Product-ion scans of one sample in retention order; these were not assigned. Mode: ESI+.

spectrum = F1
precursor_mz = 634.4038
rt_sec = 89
M/Z	Relative
634.404	100
239.074	64
366.181	58
479.270	28
224.148	15
367.186	10
480.272	7
240.077	6
246.131	4
156.115	3
355.250	3
225.152	3
100.083	3
124.995	2
379.209	2
264.147	2
377.236	2
424.089	2
$$$$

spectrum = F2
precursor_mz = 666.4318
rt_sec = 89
M/Z	Relative
666.430	100
366.180	30
479.269	25
239.074	23
634.404	17
271.102	16
224.147	14
398.206	13
480.272	9
635.409	8
367.187	6
156.115	5
380.199	5
246.134	4
240.078	4
253.092	4
139.011	3
225.152	3
$$$$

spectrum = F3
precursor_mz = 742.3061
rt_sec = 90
M/Z	Relative
282.077	100
310.074	66
423.163	58
284.075	31
312.071	20
425.161	19
283.081	15
424.166	15
311.077	11
614.262	9
121.039	6
285.078	4
190.068	4
426.163	4
616.261	3
615.267	3
162.070	3
313.074	3
$$$$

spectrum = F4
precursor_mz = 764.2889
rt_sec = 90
M/Z	Relative
764.288	100
646.305	24
706.327	12
359.188	12
647.305	10
121.039	7
707.331	5
274.131	4
317.176	4
164.085	4
246.134	4
402.178	3
648.307	3
239.124	3
392.270	2
455.204	2
305.139	2
303.123	2
$$$$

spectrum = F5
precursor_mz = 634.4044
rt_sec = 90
M/Z	Relative
634.404	100
239.074	58
366.181	55
479.269	26
224.148	16
367.183	10
240.077	8
480.273	6
246.131	6
156.115	5
225.150	3
355.251	3
100.083	2
377.236	2
481.270	2
196.150	2
424.090	2
124.996	2
$$$$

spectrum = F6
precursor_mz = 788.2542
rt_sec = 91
M/Z	Relative
328.027	100
354.025	100
326.029	99
356.023	89
467.114	88
469.112	80
247.106	47
163.078	30
468.117	23
470.116	20
355.028	18
329.031	17
327.033	17
357.027	14
660.206	14
658.213	13
121.038	10
248.108	9
$$$$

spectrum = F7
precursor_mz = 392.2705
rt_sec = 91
M/Z	Relative
290.233	100
392.270	71
121.039	50
248.184	25
291.239	22
263.148	18
148.999	11
167.045	9
164.088	8
390.254	8
122.041	7
264.154	6
111.994	5
166.034	4
280.072	4
133.076	4
134.071	3
309.161	3
$$$$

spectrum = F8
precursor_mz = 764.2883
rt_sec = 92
M/Z	Relative
764.288	100
646.303	23
359.188	15
706.328	14
121.039	10
647.306	9
164.085	6
402.178	6
707.331	6
239.124	6
246.133	6
274.130	5
317.178	5
360.193	3
648.307	3
392.269	3
305.136	2
303.123	2
$$$$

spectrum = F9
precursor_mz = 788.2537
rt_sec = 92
M/Z	Relative
326.029	100
354.025	99
356.023	87
328.027	87
467.113	81
469.111	79
247.106	47
163.078	28
468.117	19
470.115	17
327.032	16
329.030	15
357.027	14
355.030	14
658.212	13
660.212	12
121.038	11
248.109	7
$$$$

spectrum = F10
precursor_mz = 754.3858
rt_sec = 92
M/Z	Relative
290.127	100
403.216	64
164.086	49
262.130	27
291.130	16
404.218	15
230.102	6
99.015	6
594.315	5
165.089	5
173.075	5
263.134	4
405.223	3
292.132	3
435.203	2
190.067	2
$$$$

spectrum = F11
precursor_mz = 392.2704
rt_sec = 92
M/Z	Relative
290.234	100
392.270	53
263.149	26
121.038	22
248.183	18
291.238	16
149.001	12
390.255	11
164.086	9
163.075	4
150.003	3
264.152	3
167.042	3
276.076	3
309.164	3
292.240	3
135.054	3
250.073	3
$$$$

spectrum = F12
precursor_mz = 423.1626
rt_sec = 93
M/Z	Relative
282.078	100
162.070	53
190.067	45
284.075	34
164.086	30
121.038	27
163.076	26
283.079	20
114.099	13
390.257	8
165.088	7
421.246	6
122.043	6
231.085	5
323.213	5
419.168	4
240.072	4
325.136	4
$$$$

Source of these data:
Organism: Moorena bouillonii
Instrument: impact HD
This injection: setting: Lakshadweep Islands; extract: dichloromethane-methanol (2:1); latitude and longitude as deposited: 10.57 N, 72.63 E; material: cyanobacterial biomass; shrimp association: shrimp
Project: Moorena bouillonii extracts
Keywords: Cyanobacterium, Moorena bouillonii
MassIVE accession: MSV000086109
